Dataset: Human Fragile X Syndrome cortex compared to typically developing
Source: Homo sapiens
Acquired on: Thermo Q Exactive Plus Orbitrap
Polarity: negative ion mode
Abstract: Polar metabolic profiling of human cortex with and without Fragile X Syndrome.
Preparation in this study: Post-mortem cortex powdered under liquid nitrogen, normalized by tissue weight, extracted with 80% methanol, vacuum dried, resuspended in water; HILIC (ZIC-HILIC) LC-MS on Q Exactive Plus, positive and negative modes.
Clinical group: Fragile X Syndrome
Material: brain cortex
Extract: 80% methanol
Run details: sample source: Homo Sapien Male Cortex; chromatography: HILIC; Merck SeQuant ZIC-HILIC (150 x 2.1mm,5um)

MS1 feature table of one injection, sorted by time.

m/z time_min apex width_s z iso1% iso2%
400.990 9.44 3.3e4 7 - - -
399.904 9.44 3.2e4 7 - - -
253.050 9.46 2.4e5 13 1 8 4
259.971 9.46 1.4e5 11 - - -
281.031 9.46 8.0e4 15 - - -
252.924 9.46 6.0e4 4 - - -
264.066 9.46 4.3e4 23 - - -
361.018 9.46 4.2e4 6 - - -
473.047 9.46 3.9e4 6 - - -
189.051 9.46 3.7e4 12 - - -
213.143 9.46 3.6e4 23 - - -
234.914 9.46 8.8e4 7 - - -
297.956 9.46 8.7e4 8 - - -
369.000 9.46 8.2e4 7 - - -
399.046 9.46 6.2e4 8 1 9 -
396.115 9.46 5.4e4 15 1 14 -
338.989 9.46 3.4e4 6 - - -
357.935 9.46 3.2e4 13 - - -
498.954 9.46 3.1e4 9 1 19 -
312.891 9.46 3.1e4 7 - - -
168.990 9.48 3.2e5 19 - - -
325.078 9.48 8.4e4 16 - - -
399.010 9.48 7.3e4 6 - - -
377.922 9.48 6.4e4 10 - - -
391.029 9.48 5.2e4 8 - - -
330.953 9.48 4.1e4 7 - - -
356.945 9.48 3.9e4 4 - - -
201.113 9.48 3.7e4 13 - - -
307.007 9.48 3.4e4 17 - - -
429.020 9.48 3.4e4 7 - - -
154.014 9.48 3.2e4 9 - - -
357.948 9.49 8.4e4 9 - - -
336.994 9.49 3.2e4 9 - - -
209.030 9.50 1.6e5 19 - - -
107.035 9.50 1.3e5 6 - - -
266.968 9.50 1.1e5 7 - - -
314.880 9.50 9.4e4 10 - - -
132.056 9.50 7.4e4 9 - - -
83.024 9.50 7.0e4 7 - - -
213.186 9.50 6.0e4 33 - - -
92.024 9.50 3.4e4 6 - - -
296.978 9.51 1.7e5 9 - - -
231.027 9.51 1.0e5 13 - - -
445.017 9.51 7.6e4 10 1 10 -
455.912 9.51 7.1e4 13 1 16 -
300.040 9.51 3.1e4 19 - - -
121.028 9.53 3.2e5 43 1 9 -
170.996 9.53 1.8e5 19 - - -
78.965 9.53 6.9e4 6 - - -
78.950 9.53 5.0e4 6 - - -
136.032 9.53 4.7e4 13 - - -
260.024 9.53 1.4e5 16 - - -
335.966 9.53 4.4e4 13 - - -
500.931 9.55 5.1e4 9 - - -
382.136 9.55 4.2e4 20 1 18 -
206.163 9.55 3.3e4 32 - - -
164.115 9.55 3.2e4 6 - - -
219.978 9.58 1.6e5 14 - - -
165.040 9.58 1.0e5 36 - - -
433.943 9.58 5.8e4 13 - - -
672.940 9.58 4.7e4 10 - - -
479.870 9.58 4.1e4 16 - - -
480.113 9.58 3.7e4 18 - - -
359.911 9.58 3.5e4 14 - - -
686.124 9.58 3.2e4 19 1 22 -
245.114 9.60 2.4e5 21 - - -
96.959 9.60 1.5e5 6 - - -
173.117 9.60 4.3e4 13 - - -
239.034 9.60 3.7e4 19 - - -
125.096 9.60 3.4e4 22 - - -
326.989 9.61 1.1e5 16 - - -
194.936 9.63 1.0e5 9 - - -
555.866 9.63 6.5e4 13 - - -
220.146 9.63 4.5e4 13 - - -
166.065 9.63 4.4e4 7 - - -
201.051 9.63 4.4e4 20 - - -
457.889 9.63 1.9e5 16 1 6 -
118.950 9.65 1.1e5 27 - - -
96.937 9.65 1.0e5 9 - - -
135.944 9.65 7.1e4 22 - - -
531.920 9.65 6.5e4 8 - - -
288.997 9.65 6.4e4 4 - - -
93.016 9.65 5.1e4 36 - - -
266.088 9.65 3.9e4 16 - - -
133.991 9.65 3.9e4 20 - - -
246.118 9.65 3.8e4 15 - - -
178.939 9.67 2.8e5 27 - - -
143.107 9.67 2.5e5 70 - - -
652.757 9.67 8.3e4 3 - - -
216.916 9.67 8.0e4 20 - - -
416.842 9.67 7.5e4 14 - - -
308.058 9.67 7.5e4 28 - - -
232.902 9.67 4.9e4 16 - - -
209.012 9.67 4.6e4 19 - - -
124.039 9.67 4.6e4 16 - - -
195.034 9.67 4.1e4 14 - - -
198.905 9.67 4.1e4 14 - - -
177.011 9.67 3.5e4 10 - - -
156.935 9.67 3.3e4 6 - - -
474.813 9.68 4.4e4 28 - - -
80.962 9.70 2.8e5 20 - - -
78.965 9.70 1.2e5 10 - - -
78.980 9.70 8.6e4 19 - - -
217.119 9.70 6.9e4 17 - - -
78.952 9.70 6.4e4 13 - - -
398.886 9.70 6.4e4 16 - - -
137.939 9.70 3.5e4 6 - - -
256.910 9.70 3.2e4 4 - - -
231.135 9.70 9.4e4 16 - - -
634.746 9.70 4.7e4 12 - - -
198.917 9.72 2.0e5 33 - - -
78.935 9.72 8.6e4 14 - - -
298.859 9.72 7.4e4 12 - - -
314.893 9.72 7.1e4 14 - - -
219.062 9.72 6.4e4 25 - - -
554.780 9.72 5.6e4 19 1 12 -
376.952 9.72 4.8e4 20 - - -
79.962 9.72 4.8e4 13 - - -
137.949 9.72 4.1e4 9 - - -
456.802 9.72 4.1e4 14 - - -
160.929 9.72 3.6e4 13 - - -
316.869 9.73 2.3e5 16 - - -
610.800 9.73 1.1e5 16 - - -
488.878 9.73 6.3e4 12 - - -
514.826 9.73 4.8e4 9 - - -
207.044 9.75 1.1e5 19 - - -
534.805 9.75 6.6e4 22 - - -
152.926 9.75 6.6e4 30 - - -
513.823 9.75 6.0e4 13 1 53 -
294.928 9.75 5.7e4 8 - - -
388.821 9.75 3.9e4 13 - - -
206.163 9.75 3.4e4 7 - - -
412.870 9.77 2.2e5 25 - - -
390.901 9.77 2.0e5 20 - - -
136.948 9.77 1.9e5 32 - - -
436.828 9.77 1.7e5 22 - - -
412.883 9.77 1.4e5 27 - - -
552.959 9.77 8.3e4 11 1 22 -
133.007 9.77 7.6e4 4 - - -
426.819 9.77 5.0e4 10 - - -
132.963 9.77 3.9e4 7 - - -
176.859 9.77 3.4e4 14 - - -
442.053 9.79 4.9e4 13 - - -
472.934 9.79 4.5e4 19 - - -
632.769 9.79 4.2e4 10 - - -
330.879 9.80 4.2e4 26 - - -
96.965 9.82 2.3e5 7 - - -
123.044 9.82 2.1e5 114 - - -
96.966 9.82 1.9e5 9 - - -
116.006 9.82 1.0e5 9 - - -
243.042 9.82 8.7e4 19 - - -
91.027 9.82 7.5e4 21 - - -
222.058 9.82 7.5e4 16 - - -
89.020 9.82 7.0e4 4 - - -
199.133 9.82 4.6e4 7 - - -
163.060 9.82 4.2e4 6 - - -
413.871 9.82 4.0e4 24 - - -
103.002 9.82 3.8e4 23 - - -
120.011 9.84 1.7e5 20 - - -
235.076 9.84 1.3e5 17 1 7 -
276.980 9.84 9.7e4 25 - - -
194.955 9.84 9.5e4 14 - - -
171.006 9.84 5.1e4 6 - - -
386.836 9.84 4.6e4 9 - - -
71.012 9.87 2.3e5 13 - - -
374.957 9.87 1.0e5 21 - - -
423.162 9.87 8.7e4 13 - - -
83.024 9.87 5.9e4 13 - - -
321.033 9.87 5.7e4 19 - - -
182.996 9.87 5.3e4 16 - - -
201.113 9.87 4.2e4 6 - - -
135.017 9.89 2.6e5 17 - - -
96.959 9.89 1.3e5 10 - - -
72.992 9.89 1.1e5 14 - - -
409.146 9.89 8.5e4 10 - - -
232.990 9.89 7.0e4 24 - - -
274.025 9.89 7.0e4 11 - - -
96.973 9.89 6.8e4 7 - - -
78.954 9.89 6.2e4 9 - - -
224.059 9.89 4.7e4 16 - - -
126.055 9.89 4.3e4 7 - - -
431.037 9.89 3.6e4 20 - - -
275.022 9.91 2.1e5 11 1 12 -
210.007 9.91 8.6e4 11 - - -
176.942 9.91 8.1e4 7 - - -
134.046 9.91 7.5e4 59 - - -
517.946 9.91 5.5e4 9 - - -
278.975 9.91 4.3e4 16 - - -
312.978 9.91 3.7e4 9 - - -
234.985 9.91 3.5e4 16 - - -
238.977 9.92 2.8e5 10 - - -
333.076 9.92 3.9e4 16 - - -
194.937 9.94 9.3e4 13 - - -
506.992 9.94 8.4e4 21 - - -
237.980 9.94 8.3e4 9 - - -
78.966 9.94 6.8e4 4 - - -
266.968 9.94 6.5e4 9 - - -
341.019 9.94 6.3e4 16 - - -
437.177 9.94 5.0e4 29 1 38 -
196.894 9.94 4.3e4 9 - - -
